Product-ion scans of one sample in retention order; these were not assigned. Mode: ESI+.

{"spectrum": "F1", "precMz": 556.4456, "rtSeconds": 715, "x": [509.7932,508.7914,553.6518,554.6376,299.3430,107.1276,553.8837,553.5576,217.0278,418.3621,316.2440,415.7969,358.4323,518.0165,521.8383,554.7682,297.3291,510.7998], "y": [1000,726,354,347,312,212,201,188,181,177,170,170,167,167,167,163,156,156]}

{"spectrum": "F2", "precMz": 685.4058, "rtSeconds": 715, "x": [683.7634,613.7921,614.7968,682.9236,615.6234,191.8689,626.7464,265.2806,445.4973,426.4953,576.7601,227.0566,482.4500,136.1285,648.7383,574.8685,682.8054,260.2406], "y": [1000,105,92,82,78,73,66,65,65,63,62,59,59,57,57,56,56,55]}

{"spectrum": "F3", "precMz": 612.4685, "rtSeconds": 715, "x": [610.8853,243.2014,609.6758,610.7285,610.6985,474.5557,271.1027,371.4598,108.1395,570.5764,443.5039,609.9371,180.1503,194.1753,273.2932,217.2197,275.2415,321.3977], "y": [1000,966,693,682,625,614,591,591,580,557,534,534,500,500,500,489,489,477]}

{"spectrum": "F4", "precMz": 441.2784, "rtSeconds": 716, "x": [438.4507,439.4499,438.7142,439.7183,371.3431,227.0614,399.4456,372.3579,439.4013,371.3984,438.9704,377.3664,400.4397,422.4639,159.0435,245.1829,299.2966,210.2183], "y": [1000,720,317,275,243,227,184,164,138,128,128,120,118,114,112,112,110,106]}

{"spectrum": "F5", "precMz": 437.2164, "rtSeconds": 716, "x": [435.5040,371.3434,434.5009,215.1008,309.3194,233.0986,173.1581,365.4039,386.0329,348.2921,435.4432], "y": [1000,708,489,372,365,343,307,307,292,285,204]}

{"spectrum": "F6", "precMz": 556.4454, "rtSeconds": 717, "x": [508.7903,509.7929,554.6355,553.8701,510.8000,536.7618,538.7762,299.3531,266.0940,512.7439,539.7858,331.3331,553.5120,431.1157,325.9491,554.8467,199.2394,352.9771], "y": [1000,716,629,205,173,170,164,159,136,127,124,122,117,111,108,104,102,102]}

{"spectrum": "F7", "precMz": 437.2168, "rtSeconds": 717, "x": [434.4955,435.5019,371.4020,376.4482,280.3105,435.4377,371.3418,210.2124,374.4459,300.3321,206.2313,321.3082,357.3211], "y": [1000,954,742,727,712,697,681,667,667,636,591,591,576]}

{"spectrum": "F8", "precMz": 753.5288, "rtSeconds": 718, "x": [751.8930,205.1849,683.7581,497.5585,500.5894,738.9435,686.7693,685.7657,751.9689,711.7051,227.0608,750.8686,684.7523,319.3060,137.1615,710.7256,291.2923,550.7728], "y": [1000,297,244,237,237,230,225,209,204,189,187,185,163,141,132,132,122,122]}

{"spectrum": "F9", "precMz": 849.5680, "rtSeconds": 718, "x": [847.9136,650.7672,608.8111,847.9634,846.0449,545.5651,845.9055,485.4666,848.0272,271.2630,597.6869,744.8316,592.5484,371.3635,846.9005,177.2205,217.2145,285.2107], "y": [1000,752,698,670,633,597,569,532,532,523,505,496,477,468,459,450,450,450]}

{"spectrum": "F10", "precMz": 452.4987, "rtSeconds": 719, "x": [385.3584,413.4606,384.3896,419.4643,266.1110,450.5316,163.0218,227.0527,221.2543,450.9374,325.3204,371.3354,372.3577,337.2946,383.9000,391.4367,393.3649,420.9346], "y": [1000,819,735,687,662,651,639,639,626,626,602,590,590,566,554,554,554,554]}

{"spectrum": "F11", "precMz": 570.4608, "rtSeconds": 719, "x": [227.0607,531.7861,228.0597,349.3625,567.9037,159.0443,549.7776,363.1010,301.3332,276.2658,337.1082,550.7723,161.1919,567.8513,317.2463,496.5509,513.6803,568.6564], "y": [1000,507,500,479,472,394,366,359,338,324,324,324,317,296,289,289,289,289]}

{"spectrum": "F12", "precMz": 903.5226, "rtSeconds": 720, "x": [520.4982,606.5768,519.4888,492.4891,460.4460,593.5620,521.5046,635.1831,885.9781,227.0614,548.5406,607.5764,635.5931,461.4523,886.9847,505.4680,887.9981,459.4357], "y": [1000,652,482,383,378,298,281,258,258,256,246,237,233,231,217,213,199,197]}

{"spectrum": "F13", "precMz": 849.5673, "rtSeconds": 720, "x": [846.8998,847.9017,845.8939,532.4973,591.5397,531.4919,846.0441,592.5505,848.0579,848.0172,227.0632,246.2406,253.2017,295.0816,515.4819,199.2339,516.1561,249.2390], "y": [1000,684,637,397,372,344,319,310,310,281,275,188,184,181,175,172,172,169]}

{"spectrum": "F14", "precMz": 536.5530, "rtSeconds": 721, "x": [534.7461,266.0887,533.8346,137.0708,534.8547,534.8164,265.2384,347.3343,403.4691,108.1333,122.1656,506.4429,316.9594,519.7498,405.3304,533.6176,534.6015,481.4841], "y": [1000,780,770,633,615,541,532,504,504,495,486,486,468,468,459,450,450,440]}

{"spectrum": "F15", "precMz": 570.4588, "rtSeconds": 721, "x": [227.0652,568.7933,159.0412,363.0963,567.8987,95.1340,365.0919,457.4539,568.8768,249.2830,541.6624,542.1119,367.2554,358.3343,530.7828,431.1173,531.7824,211.1805], "y": [1000,1000,885,812,812,635,625,594,562,542,510,510,500,489,479,469,469,458]}

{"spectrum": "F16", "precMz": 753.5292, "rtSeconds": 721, "x": [751.8923,205.1802,550.7453,709.7045,638.3459,684.7723,165.1756,683.7662,499.5816,749.1357,143.0089,551.7622,585.7679,313.2070,437.4586,613.8022,750.8848,569.6020], "y": [1000,288,169,169,157,157,152,150,136,136,119,117,117,114,114,114,114,112]}

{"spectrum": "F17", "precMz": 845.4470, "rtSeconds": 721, "x": [591.5424,531.4955,559.5071,560.5025,592.5466,532.4988,609.5645,775.9014,843.9035,565.5051,541.4788,561.5046,776.9099,604.5706,515.4916,460.4432,470.1486,591.6492], "y": [1000,431,365,229,209,193,185,171,136,120,100,97,93,88,86,85,84,82]}

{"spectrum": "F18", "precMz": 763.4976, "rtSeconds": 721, "x": [761.9193,495.5306,509.5540,761.9937,227.0643,510.5861,761.2238,147.1399,761.8157,247.2568,228.0659,285.2009,456.5358,717.9542,760.9153,483.4166,421.3068,155.1787], "y": [1000,596,468,409,392,386,363,357,345,321,310,310,310,298,298,292,286,281]}

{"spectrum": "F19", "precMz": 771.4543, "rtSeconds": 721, "x": [227.0614,159.0423,768.9464,431.1226,499.1465,364.1046,363.1007,519.5416,769.9312,148.9977,518.5581,292.3428,55.9370,767.9498,130.0435,400.4081,644.7137,441.4730], "y": [1000,930,870,734,571,549,462,408,348,332,315,310,294,277,272,272,272,266]}

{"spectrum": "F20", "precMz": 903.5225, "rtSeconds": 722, "x": [520.4952,606.5774,521.4998,492.4887,519.4893,460.4454,593.5652,505.4656,635.5930,607.5797,493.4891,887.9886,547.5322,885.9799,886.9824,548.5396,461.4514,703.6856], "y": [1000,528,467,363,357,310,277,271,271,242,234,219,192,190,177,175,155,136]}

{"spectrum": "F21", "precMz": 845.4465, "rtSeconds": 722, "x": [591.5449,559.5044,592.5500,531.4959,560.5110,532.4957,593.5556,515.5035,485.4669,594.5640,503.4906,459.4427,533.4910,727.8661,476.4828,841.9516,288.2715,776.9084], "y": [1000,661,633,460,297,256,245,234,174,161,145,137,134,132,123,123,121,119]}

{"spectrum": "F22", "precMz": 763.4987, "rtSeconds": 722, "x": [761.9141,227.0585,159.0397,496.5354,509.5503,495.5332,215.1533,325.3853,401.4683,760.8055,355.3936,337.2986,492.2006,760.4230,533.6313,127.1002,513.5905,595.1903], "y": [1000,295,247,214,198,179,175,169,166,166,162,159,159,159,153,149,149,149]}

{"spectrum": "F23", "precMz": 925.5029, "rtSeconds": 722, "x": [922.0078,227.0615,593.5620,628.5742,217.2108,922.4416,597.5370,923.0143,592.5519,266.0938,542.4861,581.4927,554.5197,505.4936,591.5384,555.5062,859.9772,539.5051], "y": [1000,967,797,637,588,583,577,577,572,522,511,511,500,483,390,374,357,346]}

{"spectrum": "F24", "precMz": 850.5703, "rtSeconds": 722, "x": [227.0645,847.8973,848.0114,848.9102,299.2018,244.0608,519.4899,531.4974,846.8929,593.5524,592.5402,389.3250,560.5010,363.0995,203.2124,449.5482,406.4974,848.9919], "y": [1000,660,648,635,609,526,520,474,455,449,430,423,404,385,378,378,366,366]}

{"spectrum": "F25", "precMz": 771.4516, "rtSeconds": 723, "x": [227.0608,499.1427,159.0405,567.1618,431.1216,519.5599,163.1922,769.8535,768.9520,363.0995,703.7574,705.6968,635.1788,108.1342,555.2418,636.7361,160.1928,505.5718], "y": [1000,659,515,515,498,367,301,297,284,266,262,258,253,249,244,244,240,240]}

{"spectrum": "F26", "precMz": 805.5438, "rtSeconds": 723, "x": [801.9503,159.0409,803.9657,266.0905,538.1727,227.0596,802.0170,803.9159,107.1007,527.9489,801.8796,803.8731,540.5507,738.8462,211.0993,257.2242,505.5604,363.1041], "y": [1000,973,865,819,783,712,639,594,514,514,505,505,477,468,450,450,450,441]}

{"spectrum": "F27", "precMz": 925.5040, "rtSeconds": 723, "x": [227.0586,922.0078,542.4863,627.5607,561.5095,922.1265,923.1388,923.0098,537.4867,551.5037,555.4977,860.9664,660.6223,527.4600,597.5305,592.5359,907.9761,655.2742], "y": [1000,994,860,624,618,599,593,529,509,503,503,503,484,459,459,440,440,427]}

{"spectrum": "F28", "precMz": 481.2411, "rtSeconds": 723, "x": [441.5097,227.0598,479.5508,442.5036,166.1706,193.2221,478.7664,375.3097,478.5661,268.2878,210.1489,150.1028,199.1973,393.7757,206.9724,478.6750,228.2492,447.0107], "y": [1000,290,275,234,219,204,197,186,186,167,152,149,145,145,141,141,134,130]}

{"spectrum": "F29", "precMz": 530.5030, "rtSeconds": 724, "x": [528.8026,227.0630,229.0679,159.0447,363.3403,488.7168,305.3097,528.5436,140.1430,215.2291,319.3772,157.0639,286.0686,527.5308,527.6953,227.2398,479.4984,526.6005], "y": [1000,833,500,450,317,311,278,278,267,267,250,239,239,239,239,233,222,217]}

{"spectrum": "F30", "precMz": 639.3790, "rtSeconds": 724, "x": [569.5861,637.8099,159.0434,636.7355,136.1818,570.6129,375.3792,414.2433,593.9280,165.0000,433.1847,360.2810,505.0951,571.7462,476.2740,566.8494,119.1431,201.1998], "y": [1000,772,754,728,605,518,509,509,447,439,439,430,430,430,412,412,395,395]}

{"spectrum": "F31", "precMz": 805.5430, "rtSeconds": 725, "x": [227.0613,803.9371,803.0172,431.1238,499.1385,802.9669,802.9240,803.0762,802.0342,363.1066,737.8373,803.8881,801.9706,606.1894,801.8547,295.0957,199.2505,402.1316], "y": [1000,786,483,454,445,437,429,420,416,378,353,349,345,315,277,261,256,252]}

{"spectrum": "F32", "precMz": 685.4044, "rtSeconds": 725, "x": [683.7607,645.7798,682.7473,683.2413,425.5210,221.1950,621.6959,301.2191,620.7267,232.2754,139.1009,529.5826,665.8280,159.0383,167.9999,236.2727,638.6418,625.6745], "y": [1000,137,133,133,101,81,81,78,78,75,74,74,72,71,71,71,71,69]}

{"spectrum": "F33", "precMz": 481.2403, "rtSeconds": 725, "x": [441.5071,442.5130,479.4908,442.2465,478.5775,447.5030,478.7500,201.1743,319.2952,217.2516,395.3174,227.0627,248.2152,293.3221,477.8040,348.3659,436.7058,478.4308], "y": [1000,420,413,340,340,315,296,284,278,272,272,253,253,247,247,235,235,235]}

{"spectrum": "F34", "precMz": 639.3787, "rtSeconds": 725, "x": [570.5961,159.0397,569.5952,637.7050,637.8770,156.1496,401.4479,491.1098,607.1765,337.0934,583.1240,636.7486,108.1290,381.4233,637.5773,228.0746,473.4325,227.0635], "y": [1000,945,888,744,655,622,578,578,555,533,533,533,522,522,522,511,500,489]}

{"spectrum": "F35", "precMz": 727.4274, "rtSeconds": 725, "x": [685.7600,725.8684,686.7737,725.7841,441.5114,663.7759,724.5019,662.7531,664.7661,580.8298,619.6890,315.2638,539.4911,549.7341,690.8052,156.1819,563.5979,159.0458], "y": [1000,612,352,248,186,169,159,157,152,149,142,128,125,125,125,123,123,116]}

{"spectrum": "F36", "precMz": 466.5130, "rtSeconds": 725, "x": [463.5063,464.0038,464.5190,266.0935,281.2709,301.3434,175.2122,130.0482,188.1479,427.4942,198.0750,262.3058,361.8883,199.1859,339.4182,450.3330,331.3800,366.3019], "y": [1000,757,670,583,443,426,417,400,400,391,382,374,374,356,339,339,322,313]}

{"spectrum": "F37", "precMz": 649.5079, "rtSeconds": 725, "x": [647.6959,632.9324,647.7887,363.0973,227.0665,143.0071,448.1172,159.0383,266.0881,516.1406,405.3860,93.1138,353.0667,205.1378,584.7847,634.3180,504.5804,229.2877], "y": [1000,698,615,571,545,532,494,461,436,410,385,346,333,327,327,327,320,308]}

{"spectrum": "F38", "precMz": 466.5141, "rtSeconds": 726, "x": [463.5233,464.0005,266.0929,464.5043,227.0592,464.7389,172.2027,343.3197,340.2395,159.0505,397.4449,418.4665,465.0030,206.2565,91.0184,201.1118,464.6969,316.3138], "y": [1000,731,594,457,397,352,288,260,247,233,228,228,215,201,192,192,192,187]}

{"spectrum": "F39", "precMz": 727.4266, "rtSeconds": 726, "x": [685.7654,686.7612,725.8599,227.0617,252.9950,725.9027,662.7567,724.8060,664.7706,317.3342,658.7830,663.7917,481.5437,313.3610,525.1019,136.1768,229.1878,295.0765], "y": [1000,295,282,221,199,189,172,169,140,138,130,128,120,113,113,108,108,108]}

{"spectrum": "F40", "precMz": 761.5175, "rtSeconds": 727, "x": [759.9445,759.7985,758.9053,758.8463,227.0573,269.2041,256.0596,537.6976,759.3572,693.8243,461.4615,595.7422,97.1126,693.7596,509.5479,583.6337,729.3791,759.1367], "y": [1000,726,646,567,558,558,513,496,487,478,469,469,443,443,416,407,407,407]}

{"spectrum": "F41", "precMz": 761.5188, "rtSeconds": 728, "x": [759.9525,759.9150,759.8182,758.8402,758.9421,330.3509,352.2434,513.5797,197.2114,434.5102,271.2819,757.8283,297.3203,504.6508,758.3928,340.3642,548.8884,413.3392], "y": [1000,756,512,452,440,381,375,369,339,333,315,315,304,304,304,298,298,286]}

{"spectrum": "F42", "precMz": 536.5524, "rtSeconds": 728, "x": [265.1499,504.3450,281.1859,147.1362,301.1989,299.2021,533.8306,495.7662,266.0929,533.8823,534.8228,493.7877,435.4734,297.2276,534.9822,415.2391,360.2157,520.7546], "y": [1000,869,754,728,719,631,614,597,579,553,526,482,474,465,465,447,439,439]}

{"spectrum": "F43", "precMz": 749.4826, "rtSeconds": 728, "x": [747.2079,495.5358,496.5476,271.1115,205.1821,747.9289,431.1207,684.7761,325.2298,746.7942,747.8775,134.0919,491.5874,473.5222,259.2675,411.5039,707.8587,149.1673], "y": [1000,500,279,227,224,216,210,201,184,184,181,164,164,161,158,155,146,144]}

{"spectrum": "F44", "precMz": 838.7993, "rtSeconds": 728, "x": [227.0604,431.1186,567.1581,635.1783,771.8495,159.0361,499.1443,244.0580,835.9041,173.1593,560.4976,136.1814,703.2086,835.9733,231.2173,835.1339,769.9738,531.4954], "y": [1000,338,283,231,223,178,167,165,158,154,152,129,129,126,124,124,122,120]}

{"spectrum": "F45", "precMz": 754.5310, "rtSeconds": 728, "x": [751.8931,752.8943,750.8785,178.2072,752.0428,618.7073,495.5403,729.4540,683.7874,259.2579,292.3472,205.1839,552.0875,752.1816,688.8691,448.1296,496.5273,285.3309], "y": [1000,427,155,108,99,96,90,90,89,80,80,78,77,77,75,73,73,71]}

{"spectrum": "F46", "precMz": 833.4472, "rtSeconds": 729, "x": [531.4902,605.5635,606.5665,559.5014,560.5093,227.0592,763.9000,431.1194,703.1976,413.4667,441.5062,173.1609,550.5171,499.1411,697.6956,830.9899,551.5283,765.8586], "y": [1000,929,846,597,432,393,357,307,271,254,209,190,188,180,178,176,173,171]}

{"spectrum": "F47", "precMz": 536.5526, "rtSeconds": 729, "x": [534.7355,505.3458,534.8436,533.8293,266.0916,503.3513,227.0604,504.3422,520.4017,494.7633,337.0817,533.5635,243.0484,301.1976,160.0763,470.3698,534.1197,490.0328], "y": [1000,566,511,500,484,478,440,429,429,379,341,324,286,286,269,269,269,264]}

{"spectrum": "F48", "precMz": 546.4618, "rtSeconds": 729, "x": [481.4847,543.3770,377.3228,543.5754,544.3765,380.1095,498.7164,205.2570,283.3237,343.1572,481.1154,543.6404,363.3408,544.6479,243.0577,287.2878,441.4839,544.5458], "y": [1000,832,647,639,538,429,403,395,395,387,370,370,361,361,353,353,353,353]}

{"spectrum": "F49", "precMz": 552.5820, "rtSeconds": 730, "x": [550.8888,508.7855,482.5030,550.8346,549.6031,509.7974,101.1194,465.7472,549.5694,353.0695,461.5014,470.4562,301.2667,519.5651,425.4091,550.6224,257.1085,467.3785], "y": [1000,162,144,133,111,103,93,82,80,79,79,79,74,74,72,72,71,69]}

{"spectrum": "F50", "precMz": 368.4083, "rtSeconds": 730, "x": [321.3607,165.1018,366.3893,119.1427,201.0439,349.2870,233.2193,253.0012,281.1834,288.1758,201.1427,366.3253,329.3966], "y": [1000,902,771,738,705,639,623,590,574,574,558,541,492]}

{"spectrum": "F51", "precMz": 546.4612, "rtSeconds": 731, "x": [481.4623,494.4424,463.4564,479.8351,403.4039,544.5391,393.4355,200.1807,272.0928,173.1464,544.5904,373.3457,378.3043,527.7414,531.6274,217.0213,531.7192,507.3390], "y": [1000,981,902,902,883,863,824,804,804,784,784,765,765,745,745,726,726,706]}

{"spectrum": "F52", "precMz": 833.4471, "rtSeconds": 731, "x": [763.8527,531.4615,605.5268,559.4712,606.5289,515.4553,227.0467,764.8548,662.8067,560.4818,703.1663,441.4831,623.5608,431.0956,174.1308,830.9562,830.9083,560.8639], "y": [1000,909,809,755,705,568,527,448,303,299,299,295,295,257,245,245,236,232]}

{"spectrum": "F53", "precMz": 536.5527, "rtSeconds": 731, "x": [534.7095,533.8022,533.5096,469.5268,534.5826,534.8068,492.7519,266.0708,239.1646,165.0819,472.0317,534.0764,518.7111,222.0705,319.1086,187.1331,299.1841,336.9706], "y": [1000,220,125,108,107,97,94,93,79,75,75,75,72,70,66,63,63,63]}

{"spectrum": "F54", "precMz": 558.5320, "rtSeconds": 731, "x": [556.7623,512.7183,556.7032,117.1431,524.5602,538.7441,539.8652,517.7305,158.1512,539.7505,555.5966,426.0988,471.5259,492.7133,221.1638,315.1870,510.7522,555.1415], "y": [1000,500,500,410,403,395,395,381,373,343,343,336,328,328,321,321,313,313]}

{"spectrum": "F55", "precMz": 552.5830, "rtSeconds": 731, "x": [550.8573,552.5902,508.7557,481.4600,550.3821,550.5671,161.2022,155.0872,133.1407,537.7305,509.7584,415.3935,310.2916,238.1560,171.1359,465.4425,465.7070,335.3648], "y": [1000,296,282,200,173,155,99,97,91,89,86,84,82,81,79,76,76,74]}

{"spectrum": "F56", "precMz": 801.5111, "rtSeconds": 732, "x": [497.4852,227.0327,498.4859,545.5044,799.7670,664.7120,499.4920,497.5322,799.0202,547.5195,798.0090,546.5138,799.9072,546.4619,798.7933,799.8925,652.1109,736.8320], "y": [1000,805,652,457,335,288,241,235,232,229,219,197,194,191,191,191,185,185]}

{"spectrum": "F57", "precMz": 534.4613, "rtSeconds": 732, "x": [518.6819,532.5483,531.5381,227.0331,402.0786,519.6885,532.6628,531.7159,266.0587,397.3937,397.6874,145.1537,532.7375,448.3800,497.5514,500.7221,326.2582,283.8735], "y": [1000,667,596,568,492,388,372,366,361,328,311,306,290,268,262,262,251,246]}

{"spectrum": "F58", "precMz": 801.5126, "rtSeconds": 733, "x": [497.4883,545.5066,799.8891,313.3891,295.0458,664.6987,363.0541,498.4965,227.0342,799.8508,799.7647,567.0912,797.8928,735.7994,799.9611,203.1236,244.0269,431.0632], "y": [1000,397,318,233,186,160,159,159,148,137,117,110,108,105,105,103,102,100]}

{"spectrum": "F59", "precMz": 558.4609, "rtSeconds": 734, "x": [227.0343,512.6858,522.9937,555.3417,556.7246,516.7037,556.0808,341.0918,163.2105,555.8281,240.2906,492.5292,537.5599,514.6291,489.5696,517.1880,486.5838,513.6860], "y": [1000,942,912,898,868,809,765,736,706,706,691,677,677,647,633,633,618,618]}

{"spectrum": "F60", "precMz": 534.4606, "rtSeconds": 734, "x": [518.6779,500.6541,519.6843,532.7365,531.5373,266.0637,207.1964,532.5397,507.4118,449.3836,531.7249,488.6514,471.9633,403.4318,94.1001,136.1676,532.3072,119.1264], "y": [1000,467,455,199,131,109,92,91,86,85,85,83,80,79,77,77,77,72]}

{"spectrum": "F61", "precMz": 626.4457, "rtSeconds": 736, "x": [558.5871,623.4925,559.5894,560.5974,624.4918,537.3170,623.6095,302.1177,624.7693,420.2333,623.6700,622.4898,193.1394,369.2610,624.6235,130.0090,173.1061,595.4878], "y": [1000,253,165,154,152,144,137,85,83,79,77,75,70,70,70,68,66,66]}

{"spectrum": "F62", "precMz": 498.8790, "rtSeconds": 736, "x": [226.9926,158.9930,362.9961,294.9968,455.1699,463.8601,495.9503,463.3763,329.3567,169.0426,184.9252,262.3146,495.4362,373.1762,227.9950,459.0301,252.9263,364.9992], "y": [1000,333,190,98,91,88,87,85,83,78,78,78,78,77,74,74,72,72]}

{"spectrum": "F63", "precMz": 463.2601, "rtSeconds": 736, "x": [226.9917,393.2822,227.9915,460.3906,276.2163,393.3815,419.3991,317.0593,155.1669,389.4243,419.1447,423.2415,149.0575,371.3062,325.1514,463.2609,121.0090,396.2871], "y": [1000,838,735,547,522,504,479,453,419,419,410,402,393,393,385,385,368,368]}

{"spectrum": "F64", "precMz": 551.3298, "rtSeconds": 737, "x": [481.2625,532.5116,278.2859,254.2825,548.6008,282.3144,464.5195,549.5814,548.3644,279.2909,549.3493,482.2734,483.2812,548.5665,276.1601,532.0435,536.5007,265.1016], "y": [1000,440,431,343,333,321,296,292,258,233,223,220,217,217,204,201,195,182]}

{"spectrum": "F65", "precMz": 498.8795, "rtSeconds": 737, "x": [226.9509,158.9657,455.3156,497.3233,496.5564,362.9218,495.5334,204.0891,496.3166,496.2532,429.2832,150.1309,265.9598,240.2664,476.9496,430.9131,457.2794,478.4894], "y": [1000,225,148,133,112,101,95,87,79,75,73,72,65,62,62,59,59,59]}

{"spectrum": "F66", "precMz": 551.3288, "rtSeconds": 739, "x": [481.3456,548.5825,482.3542,287.1920,547.6016,549.6896,278.3345,549.4307,548.6769,467.2692,418.8626,479.3539,262.2979,447.2548,135.1441,250.3117,276.3216,326.3684], "y": [1000,808,731,561,554,539,523,523,462,454,400,392,385,385,377,377,377,369]}

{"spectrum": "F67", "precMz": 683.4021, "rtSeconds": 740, "x": [546.5829,142.9678,681.5721,614.4601,613.4971,651.0674,471.2908,680.6127,243.2205,613.4510,311.3498,190.9624,169.1531,615.4805,245.2797,122.1159,155.1315,547.4606], "y": [1000,433,361,321,253,249,245,237,233,229,221,217,209,209,205,197,197,197]}

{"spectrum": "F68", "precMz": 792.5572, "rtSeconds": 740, "x": [158.9926,591.4222,575.6339,725.6440,790.7119,686.7518,789.6887,300.3513,756.6682,790.7532,380.3174,556.6072,587.9810,135.0327,266.0222,419.1551,205.1184,326.2922], "y": [1000,947,842,842,803,789,789,737,737,724,711,711,684,671,671,671,658,658]}

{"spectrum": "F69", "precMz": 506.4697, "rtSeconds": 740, "x": [504.6053,266.0108,504.4137,438.3083,504.5252,503.3804,371.2317,475.3958,256.3115,122.1211,496.9193,147.8904,393.2732,449.8293,437.3146,177.1826,504.3733,284.3484], "y": [1000,664,549,541,533,524,516,508,492,443,434,426,418,418,410,402,402,393]}

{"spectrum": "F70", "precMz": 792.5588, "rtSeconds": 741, "x": [726.6494,725.6459,790.7047,788.7274,788.6663,727.6619,548.5939,430.9876,789.7722,226.9890,546.5768,788.8469,727.5999,447.4484,789.7150,790.7994,285.2895,330.3138], "y": [1000,940,694,477,453,443,402,377,362,342,332,332,307,302,297,297,292,292]}

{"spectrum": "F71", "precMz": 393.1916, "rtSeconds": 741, "x": [391.3975,327.1743,177.0135,391.3064,188.0285,349.2386,391.2176,167.0633,279.9261,283.7016,323.1941,391.2617,325.2547,226.9852,390.3271], "y": [1000,961,922,883,843,843,823,745,745,745,745,745,726,706,529]}

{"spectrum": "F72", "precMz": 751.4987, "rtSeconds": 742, "x": [495.3804,497.3924,477.4438,205.1220,226.9906,499.4284,311.3164,496.3866,748.9877,749.7512,749.6292,430.9904,523.4225,747.9910,550.6056,748.7728,710.5219,748.7164], "y": [1000,990,631,606,576,547,409,409,360,350,340,330,325,325,315,315,291,291]}

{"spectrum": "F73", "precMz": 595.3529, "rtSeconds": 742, "x": [525.3813,592.5994,363.0003,469.3249,593.6060,226.9943,593.4787,593.4311,303.1739,574.6227,592.7322,295.0096,331.2269,283.1797,391.9895,344.8645,151.0959,163.1408], "y": [1000,927,779,640,607,582,574,566,443,443,426,394,394,385,385,377,369,369]}

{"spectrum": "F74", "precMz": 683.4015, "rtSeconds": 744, "x": [681.6579,613.4586,614.6216,616.6172,429.2242,135.1282,379.3803,509.4981,629.7458,167.2103,216.0648,416.4004,142.9613,209.0776,203.1317,250.2997,295.2419,630.6701], "y": [1000,976,854,695,671,659,659,646,634,622,622,622,610,610,598,598,598,598]}

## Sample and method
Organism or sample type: Cyanobacteria
MS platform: maXis
Study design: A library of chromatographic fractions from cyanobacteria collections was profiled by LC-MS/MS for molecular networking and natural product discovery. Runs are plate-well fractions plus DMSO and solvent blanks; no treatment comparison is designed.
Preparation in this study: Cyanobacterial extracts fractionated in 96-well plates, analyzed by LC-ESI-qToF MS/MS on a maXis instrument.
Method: LC-ESI-qToF MS/MS, maXis
Dataset: Cyanobacteria
